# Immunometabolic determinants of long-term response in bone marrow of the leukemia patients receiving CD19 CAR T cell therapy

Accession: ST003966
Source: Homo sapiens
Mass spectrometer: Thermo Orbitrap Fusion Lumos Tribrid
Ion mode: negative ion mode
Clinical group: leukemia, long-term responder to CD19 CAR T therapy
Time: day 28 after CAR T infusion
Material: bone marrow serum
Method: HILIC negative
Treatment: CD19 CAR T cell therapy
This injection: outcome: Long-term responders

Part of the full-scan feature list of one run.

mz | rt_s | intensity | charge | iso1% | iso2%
255.1140 | 139 | 9.3e4 | - | - | -
192.1155 | 139 | 8.8e4 | - | - | -
349.2022 | 139 | 7.9e4 | - | - | -
229.1081 | 139 | 7.4e4 | - | - | -
343.2491 | 139 | 7.4e4 | - | - | -
136.0404 | 139 | 7.2e4 | - | - | -
270.2156 | 139 | 7.2e4 | - | - | -
120.0166 | 139 | 6.7e4 | - | - | -
215.1651 | 139 | 6.7e4 | - | - | -
281.9595 | 139 | 6.6e4 | - | - | -
235.1214 | 140 | 3.1e5 | - | - | -
256.9609 | 140 | 2.7e5 | - | - | -
98.0247 | 140 | 1.9e5 | - | - | -
146.0459 | 140 | 1.8e5 | - | - | -
121.0444 | 140 | 1.6e5 | - | - | -
186.1136 | 140 | 1.4e5 | - | - | -
478.2944 | 140 | 1.3e5 | - | - | -
319.2312 | 140 | 1.2e5 | - | - | -
127.0400 | 140 | 1.2e5 | - | - | -
255.1966 | 140 | 1.2e5 | - | - | -
485.7441 | 140 | 1.1e5 | - | - | -
312.2545 | 140 | 1.1e5 | - | - | -
287.6118 | 140 | 1.1e5 | - | - | -
193.1597 | 140 | 1.0e5 | - | - | -
283.2725 | 140 | 9.5e4 | - | - | -
199.0336 | 140 | 9.3e4 | - | - | -
243.1238 | 140 | 8.5e4 | - | - | -
214.0580 | 140 | 7.4e4 | - | - | -
172.0880 | 140 | 1.2e6 | 1 | 12 | -
232.9247 | 140 | 6.1e5 | - | - | -
196.9943 | 140 | 4.9e5 | - | - | -
217.0424 | 140 | 4.9e5 | 1 | 18 | -
117.0192 | 140 | 4.0e5 | - | - | -
228.1604 | 140 | 3.7e5 | - | - | -
140.9863 | 140 | 3.7e5 | - | - | -
162.0197 | 140 | 3.7e5 | - | - | -
213.1132 | 140 | 3.6e5 | - | - | -
329.2335 | 140 | 3.6e5 | 1 | 28 | -
107.0502 | 140 | 3.5e5 | - | - | -
160.9374 | 140 | 3.3e5 | - | - | -
248.0801 | 140 | 2.7e5 | 2 | 27 | -
167.0350 | 140 | 2.4e5 | - | - | -
379.1917 | 140 | 2.3e5 | - | - | -
269.6282 | 140 | 2.2e5 | - | - | -
355.0719 | 140 | 1.6e5 | - | - | -
154.0371 | 140 | 1.5e5 | - | - | -
290.1762 | 140 | 1.4e5 | - | - | -
232.5609 | 140 | 1.4e5 | - | - | -
232.9790 | 140 | 1.4e5 | - | - | -
207.0510 | 140 | 1.3e5 | - | - | -
71.0502 | 140 | 1.3e5 | - | - | -
104.0099 | 140 | 1.2e5 | - | - | -
472.2299 | 140 | 1.2e5 | - | - | -
145.0142 | 140 | 1.1e5 | - | - | -
152.0354 | 140 | 1.1e5 | - | - | -
353.2161 | 140 | 1.1e5 | - | - | -
465.3222 | 140 | 1.1e5 | - | - | -
251.0958 | 140 | 1.1e5 | - | - | -
179.0714 | 140 | 1.1e5 | - | - | -
247.0727 | 140 | 1.1e5 | - | - | -
327.1911 | 140 | 1.0e5 | - | - | -
281.1396 | 140 | 1.0e5 | - | - | -
233.9244 | 140 | 9.9e4 | - | - | -
353.1991 | 140 | 9.4e4 | - | - | -
323.1866 | 140 | 9.1e4 | - | - | -
227.0924 | 140 | 9.0e4 | - | - | -
178.0438 | 140 | 8.3e4 | - | - | -
283.2826 | 140 | 8.1e4 | - | - | -
335.2231 | 140 | 8.0e4 | - | - | -
117.9324 | 140 | 7.5e4 | - | - | -
154.9478 | 141 | 8.9e5 | - | - | -
341.1961 | 141 | 1.5e5 | - | - | -
111.0312 | 141 | 1.4e5 | - | - | -
476.2787 | 141 | 1.3e5 | - | - | -
165.0416 | 141 | 1.3e5 | - | - | -
310.2388 | 141 | 1.3e5 | - | - | -
116.0352 | 141 | 1.2e5 | - | - | -
279.6142 | 141 | 1.1e5 | - | - | -
233.0569 | 141 | 1.1e5 | - | - | -
343.2128 | 141 | 1.0e5 | - | - | -
292.8915 | 141 | 9.9e4 | - | - | -
189.0670 | 141 | 9.0e4 | - | - | -
199.1702 | 141 | 8.9e4 | - | - | -
379.2515 | 141 | 8.9e4 | - | - | -
72.0090 | 141 | 8.8e4 | - | - | -
225.1496 | 141 | 8.7e4 | - | - | -
209.1547 | 141 | 8.1e4 | - | - | -
178.9837 | 141 | 8.0e4 | - | - | -
158.9350 | 141 | 7.7e4 | - | - | -
391.2860 | 141 | 7.3e4 | - | - | -
184.0517 | 141 | 7.1e4 | - | - | -
182.0320 | 141 | 6.5e4 | - | - | -
229.1445 | 142 | 9.7e5 | 1 | 13 | -
480.3100 | 142 | 8.9e5 | 1 | 25 | -
327.1809 | 142 | 4.4e5 | - | - | -
294.6195 | 142 | 2.7e5 | - | - | -
171.0775 | 142 | 1.7e5 | - | - | -
351.1638 | 142 | 1.5e5 | - | - | -
244.1377 | 142 | 1.4e5 | - | - | -
173.9574 | 142 | 1.3e5 | - | - | -
500.2789 | 142 | 1.2e5 | - | - | -
297.2800 | 142 | 8.9e4 | - | - | -
301.1391 | 142 | 7.8e4 | - | - | -
363.2538 | 142 | 6.8e4 | - | - | -
255.2402 | 142 | 6.6e4 | - | - | -
225.5614 | 142 | 5.7e5 | - | - | -
190.9653 | 142 | 3.2e5 | - | - | -
97.0659 | 142 | 9.9e4 | - | - | -
139.0149 | 142 | 8.6e4 | - | - | -
483.7285 | 142 | 7.8e4 | - | - | -
265.0634 | 143 | 4.2e5 | 2 | 25 | -
459.2242 | 143 | 2.7e5 | - | - | -
117.0442 | 143 | 1.5e5 | - | - | -
298.2470 | 143 | 9.5e4 | - | - | -
251.1272 | 143 | 8.4e4 | - | - | -
152.0434 | 143 | 7.9e4 | - | - | -
552.3314 | 143 | 7.7e4 | - | - | -
163.0612 | 143 | 7.3e4 | - | - | -
142.9441 | 143 | 6.6e4 | - | - | -
232.0593 | 143 | 6.2e5 | - | - | -
237.0616 | 143 | 3.2e5 | - | - | -
260.0564 | 143 | 1.5e5 | - | - | -
328.1844 | 143 | 1.1e5 | - | - | -
195.1391 | 143 | 7.4e4 | - | - | -
179.0382 | 144 | 3.2e5 | - | - | -
78.9249 | 144 | 1.3e5 | - | - | -
223.0825 | 144 | 7.2e4 | - | - | -
447.1348 | 144 | 6.9e4 | - | - | -
380.1951 | 144 | 6.6e4 | - | - | -
225.1132 | 144 | 2.0e5 | - | - | -
225.0697 | 145 | 7.5e5 | 2 | 25 | -
98.9490 | 145 | 6.7e4 | - | - | -
93.0346 | 146 | 7.2e4 | - | - | -
276.9659 | 146 | 7.1e4 | - | - | -
165.0193 | 146 | 4.2e5 | - | - | -
300.1354 | 146 | 3.3e5 | - | - | -
221.0668 | 146 | 2.1e5 | - | - | -
397.1692 | 146 | 1.5e5 | - | - | -
346.0000 | 146 | 9.7e4 | - | - | -
577.3755 | 146 | 7.9e4 | - | - | -
138.9707 | 146 | 6.9e4 | - | - | -
112.0153 | 147 | 5.6e5 | - | - | -
178.2972 | 147 | 1.2e5 | - | - | -
115.9207 | 147 | 8.9e4 | - | - | -
287.0886 | 147 | 8.1e4 | - | - | -
301.6832 | 147 | 7.7e4 | - | - | -
202.0510 | 147 | 7.6e5 | 1 | 8 | -
158.9432 | 147 | 1.6e5 | - | - | -
469.2270 | 147 | 1.5e5 | - | - | -
331.1301 | 147 | 1.5e5 | - | - | -
195.1026 | 147 | 1.2e5 | - | - | -
241.9671 | 147 | 8.5e4 | - | - | -
114.9860 | 147 | 6.8e4 | - | - | -
239.0925 | 148 | 7.0e5 | 1 | 15 | -
91.0553 | 148 | 6.9e4 | - | - | -
238.8766 | 148 | 1.1e5 | - | - | -
227.0673 | 149 | 2.9e5 | - | - | -
284.2232 | 149 | 2.1e5 | - | - | -
243.9649 | 149 | 7.8e4 | - | - | -
248.5817 | 149 | 7.1e4 | - | - | -
372.1182 | 149 | 6.9e4 | - | - | -
181.8422 | 150 | 7.1e5 | - | - | -
158.9501 | 150 | 6.7e5 | 1 | 11 | -
222.7649 | 150 | 4.1e5 | - | - | -
115.9445 | 150 | 3.5e5 | - | - | -
375.1001 | 150 | 2.8e5 | 2 | 31 | -
240.8745 | 150 | 1.6e5 | - | - | -
610.3737 | 150 | 8.1e4 | - | - | -
224.7628 | 150 | 3.3e5 | - | - | -
293.0879 | 150 | 2.4e5 | - | - | -
164.0023 | 150 | 1.5e5 | - | - | -
283.9994 | 150 | 1.1e5 | - | - | -
253.0696 | 150 | 7.5e4 | - | - | -
242.9697 | 150 | 6.6e4 | - | - | -
373.1021 | 151 | 2.9e5 | - | - | -
218.9460 | 151 | 1.0e5 | - | - | -
274.0246 | 151 | 7.1e4 | - | - | -
225.9720 | 151 | 6.7e4 | - | - | -
179.8443 | 151 | 7.2e5 | - | - | -
176.8497 | 151 | 3.2e5 | - | - | -
182.8404 | 151 | 1.7e5 | - | - | -
180.8513 | 151 | 7.0e4 | - | - | -
182.8249 | 152 | 5.2e5 | - | - | -
307.8995 | 152 | 3.5e5 | 1 | 18 | 102
574.2523 | 152 | 2.1e5 | 1 | 24 | 91
216.8538 | 152 | 9.0e4 | - | - | -
161.9136 | 152 | 7.1e4 | - | - | -
449.1314 | 152 | 2.8e5 | 1 | 21 | -
308.9916 | 152 | 1.9e5 | - | - | -
216.9481 | 152 | 9.3e4 | - | - | -
167.8515 | 153 | 2.9e5 | - | - | -
184.8229 | 153 | 2.6e5 | - | - | -
180.8271 | 153 | 2.6e5 | - | - | -
160.8430 | 154 | 2.8e5 | - | - | -
306.9936 | 154 | 1.8e5 | - | - | -
220.7668 | 154 | 1.7e5 | - | - | -
162.8410 | 154 | 1.3e5 | - | - | -
158.8451 | 154 | 1.3e5 | - | - | -
160.9220 | 154 | 9.2e4 | - | - | -
257.9698 | 154 | 9.2e4 | - | - | -
226.7610 | 154 | 8.2e4 | - | - | -
177.8696 | 154 | 1.0e5 | - | - | -
169.8496 | 155 | 4.0e5 | - | - | -
270.9459 | 155 | 2.7e5 | - | - | -
171.8477 | 156 | 1.4e5 | - | - | -
162.9199 | 156 | 9.6e4 | - | - | -
272.9438 | 156 | 2.7e5 | - | - | -
243.7655 | 156 | 2.0e5 | - | - | -
245.7635 | 156 | 1.0e5 | - | - | -
241.7677 | 156 | 9.1e4 | - | - | -
80.9189 | 157 | 1.1e6 | - | - | -
80.9197 | 157 | 3.8e5 | - | - | -
273.9755 | 157 | 3.7e5 | - | - | -
226.9561 | 157 | 7.2e4 | - | - | -
271.9775 | 159 | 4.1e5 | - | - | -
449.3276 | 159 | 8.7e4 | - | - | -
137.0356 | 160 | 1.2e5 | - | - | -
164.0434 | 161 | 2.3e5 | - | - | -
263.9498 | 161 | 8.7e4 | - | - | -
130.0509 | 161 | 7.3e4 | - | - | -
376.0135 | 162 | 8.3e4 | - | - | -
241.1446 | 163 | 3.7e5 | - | - | -
96.9423 | 163 | 1.1e5 | - | - | -
255.0474 | 163 | 8.7e4 | - | - | -
163.0401 | 163 | 2.6e5 | - | - | -
102.0097 | 164 | 2.2e5 | - | - | -
471.2428 | 164 | 1.4e5 | 1 | 31 | -
93.0094 | 164 | 1.1e5 | - | - | -
345.9999 | 164 | 8.6e4 | - | - | -
178.8152 | 164 | 8.0e4 | - | - | -
290.9688 | 164 | 7.3e4 | - | - | -
213.0171 | 164 | 6.9e5 | - | - | -
215.0142 | 164 | 2.5e5 | - | - | -
113.0278 | 164 | 6.7e4 | - | - | -
228.0281 | 166 | 1.1e5 | - | - | -
155.0615 | 166 | 8.2e4 | - | - | -
177.0405 | 166 | 1.1e6 | - | - | -
151.9482 | 166 | 5.5e5 | - | - | -
180.0303 | 166 | 2.3e5 | - | - | -
267.0721 | 166 | 1.2e5 | - | - | -
291.0333 | 166 | 1.0e5 | - | - | -
203.1288 | 167 | 4.8e5 | - | - | -
132.9964 | 167 | 1.5e5 | - | - | -
195.0874 | 167 | 1.4e5 | - | - | -
137.0949 | 168 | 1.9e5 | - | - | -
199.0336 | 168 | 1.6e5 | - | - | -
285.9789 | 168 | 9.3e4 | - | - | -
226.1449 | 168 | 7.3e4 | - | - | -
171.0564 | 168 | 4.6e5 | - | - | -
80.9651 | 168 | 3.7e5 | - | - | -
135.0662 | 168 | 2.7e5 | - | - | -
150.0489 | 168 | 7.7e4 | - | - | -
461.3126 | 168 | 6.8e4 | - | - | -
87.0104 | 170 | 8.1e4 | - | - | -
309.1193 | 170 | 1.3e5 | - | - | -
85.0295 | 171 | 8.0e5 | - | - | -
235.1214 | 171 | 3.1e5 | - | - | -
132.0383 | 171 | 1.1e5 | - | - | -
201.1132 | 171 | 2.4e5 | - | - | -
157.0507 | 172 | 7.2e4 | - | - | -
140.0101 | 172 | 6.9e4 | - | - | -
251.1289 | 174 | 7.7e4 | - | - | -
178.0438 | 175 | 7.1e4 | - | - | -
121.9917 | 176 | 8.1e4 | - | - | -
288.0185 | 176 | 7.8e4 | - | - | -
306.0443 | 176 | 6.7e4 | - | - | -
145.0407 | 177 | 6.5e4 | - | - | -
145.0506 | 181 | 6.8e4 | - | - | -
99.0451 | 184 | 1.6e5 | - | - | -
119.0502 | 185 | 1.1e5 | - | - | -
132.0747 | 185 | 1.1e5 | - | - | -
147.0452 | 188 | 1.6e5 | - | - | -
292.1918 | 188 | 1.0e5 | - | - | -
201.9575 | 188 | 5.4e5 | - | - | -
214.0180 | 190 | 2.1e5 | - | - | -
415.1151 | 192 | 2.0e5 | - | - | -
742.5408 | 197 | 7.7e4 | - | - | -
147.9465 | 197 | 1.7e5 | - | - | -
149.0244 | 198 | 3.9e5 | - | - | -
267.1218 | 198 | 8.9e4 | - | - | -
227.1289 | 199 | 1.6e5 | - | - | -
107.0502 | 199 | 1.2e6 | - | - | -
149.9447 | 200 | 9.8e4 | - | - | -
103.9567 | 200 | 8.4e4 | - | - | -
267.0911 | 200 | 8.1e4 | - | - | -
112.0404 | 201 | 6.5e4 | - | - | -
790.5610 | 201 | 6.9e4 | - | - | -
279.1056 | 202 | 1.8e5 | - | - | -
101.0244 | 203 | 1.0e6 | - | - | -
138.0560 | 203 | 2.0e5 | - | - | -
215.1288 | 203 | 1.0e5 | - | - | -
376.0469 | 203 | 6.9e4 | - | - | -
166.9937 | 204 | 8.8e4 | - | - | -
325.1502 | 204 | 7.1e4 | - | - | -
129.0557 | 204 | 6.3e5 | - | - | -
243.0641 | 205 | 3.9e5 | - | - | -
293.0546 | 205 | 1.2e5 | - | - | -
257.0780 | 206 | 8.7e5 | 1 | 12 | -
173.0091 | 206 | 2.4e5 | - | - | -
87.0451 | 207 | 1.9e5 | - | - | -
281.0892 | 207 | 1.5e5 | - | - | -
245.0612 | 207 | 1.4e5 | - | - | -
206.1550 | 207 | 1.1e5 | - | - | -
325.0831 | 207 | 7.6e4 | - | - | -
228.9934 | 207 | 2.6e5 | - | - | -
167.0349 | 207 | 1.7e5 | - | - | -
83.0138 | 207 | 7.2e4 | - | - | -
225.0697 | 208 | 1.2e5 | - | - | -
193.0253 | 208 | 6.9e4 | - | - | -
132.8678 | 208 | 9.4e4 | - | - | -
226.9964 | 209 | 8.9e5 | 1 | 8 | -
254.0154 | 209 | 4.8e5 | 1 | 10 | -
305.0127 | 209 | 1.7e5 | - | - | -
282.1319 | 209 | 7.3e4 | - | - | -
146.9084 | 209 | 6.7e4 | - | - | -
178.2963 | 210 | 9.9e4 | - | - | -
99.0087 | 210 | 4.5e5 | - | - | -
111.0088 | 210 | 1.9e5 | - | - | -
295.0307 | 211 | 2.3e5 | - | - | -
147.0122 | 211 | 6.5e4 | - | - | -
135.0663 | 212 | 7.6e4 | - | - | -
341.1104 | 212 | 6.5e4 | - | - | -
158.9451 | 212 | 2.1e5 | - | - | -
236.0048 | 214 | 8.8e4 | - | - | -
465.3225 | 215 | 3.2e5 | 1 | 39 | -
498.2901 | 215 | 9.4e4 | - | - | -
160.9356 | 216 | 1.1e6 | - | - | -
246.0750 | 216 | 8.9e5 | - | - | -
407.2807 | 216 | 7.6e4 | - | - | -
401.0312 | 216 | 7.4e4 | - | - | -
238.9129 | 217 | 1.5e5 | - | - | -
277.0203 | 217 | 9.7e4 | - | - | -
161.9356 | 218 | 1.5e5 | - | - | -
279.1521 | 218 | 6.9e4 | - | - | -
99.0087 | 219 | 3.6e5 | - | - | -
163.0612 | 219 | 1.4e5 | - | - | -
474.9646 | 219 | 1.1e5 | - | - | -
134.0472 | 219 | 1.0e5 | - | - | -
240.0750 | 219 | 7.8e4 | - | - | -
605.4072 | 219 | 6.9e4 | - | - | -
124.0403 | 220 | 2.3e5 | - | - | -
263.9498 | 220 | 1.6e5 | - | - | -
581.2385 | 220 | 7.6e4 | - | - | -
448.0835 | 221 | 2.2e5 | - | - | -
317.0797 | 221 | 2.2e5 | - | - | -
108.0536 | 221 | 1.4e5 | - | - | -
742.5399 | 221 | 7.1e4 | - | - | -
216.8537 | 221 | 8.0e4 | - | - | -
246.5766 | 222 | 2.4e5 | - | - | -
291.9887 | 222 | 1.5e5 | - | - | -
290.9687 | 222 | 1.2e5 | - | - | -
247.0727 | 222 | 9.4e4 | - | - | -
285.8879 | 222 | 8.8e4 | - | - | -
313.1751 | 222 | 8.5e4 | - | - | -
327.1909 | 222 | 7.2e4 | - | - | -
123.0451 | 222 | 9.4e4 | - | - | -
364.1017 | 222 | 6.9e4 | - | - | -
347.9967 | 223 | 1.1e5 | - | - | -
379.0492 | 224 | 9.8e4 | - | - | -
356.1716 | 224 | 6.8e4 | - | - | -
204.0871 | 225 | 8.6e4 | - | - | -
158.9350 | 226 | 7.2e4 | - | - | -
122.0871 | 226 | 7.5e4 | - | - | -
150.0489 | 227 | 1.3e5 | - | - | -
123.0873 | 228 | 1.7e5 | - | - | -
133.0506 | 228 | 3.5e5 | - | - | -
185.0222 | 228 | 3.2e5 | - | - | -
253.0193 | 228 | 1.1e5 | - | - | -
187.0193 | 229 | 1.1e5 | - | - | -
359.9793 | 229 | 8.4e4 | - | - | -
258.9918 | 229 | 7.3e4 | - | - | -
161.9136 | 229 | 6.7e4 | - | - | -
209.0666 | 230 | 6.7e5 | - | - | -
75.0087 | 230 | 1.0e6 | - | - | -
253.0566 | 230 | 1.9e5 | - | - | -
174.9340 | 230 | 1.6e5 | - | - | -
121.0777 | 230 | 1.0e5 | - | - | -
191.0198 | 231 | 1.1e6 | 1 | 8 | -
107.0614 | 231 | 6.5e4 | - | - | -
103.0037 | 232 | 1.2e6 | - | - | -
189.1132 | 232 | 1.0e5 | - | - | -
130.0227 | 232 | 6.8e4 | - | - | -
598.3373 | 232 | 2.2e5 | - | - | -
257.9837 | 232 | 1.0e5 | - | - | -
125.8999 | 232 | 7.4e4 | - | - | -
223.0823 | 232 | 7.3e4 | - | - | -
714.5093 | 232 | 6.5e4 | - | - | -
165.0768 | 233 | 1.1e5 | - | - | -
113.0243 | 233 | 9.0e5 | - | - | -
71.0138 | 233 | 3.5e5 | - | - | -
301.2021 | 234 | 7.0e4 | - | - | -
129.0193 | 234 | 1.1e6 | - | - | -
215.0019 | 234 | 1.7e5 | - | - | -
212.0023 | 234 | 9.1e4 | - | - | -
196.9944 | 234 | 6.7e4 | - | - | -
85.0295 | 235 | 3.5e5 | - | - | -
199.0588 | 235 | 3.0e5 | - | - | -
173.0819 | 236 | 7.2e4 | - | - | -
599.3406 | 236 | 6.8e4 | - | - | -
117.0605 | 237 | 2.1e5 | - | - | -
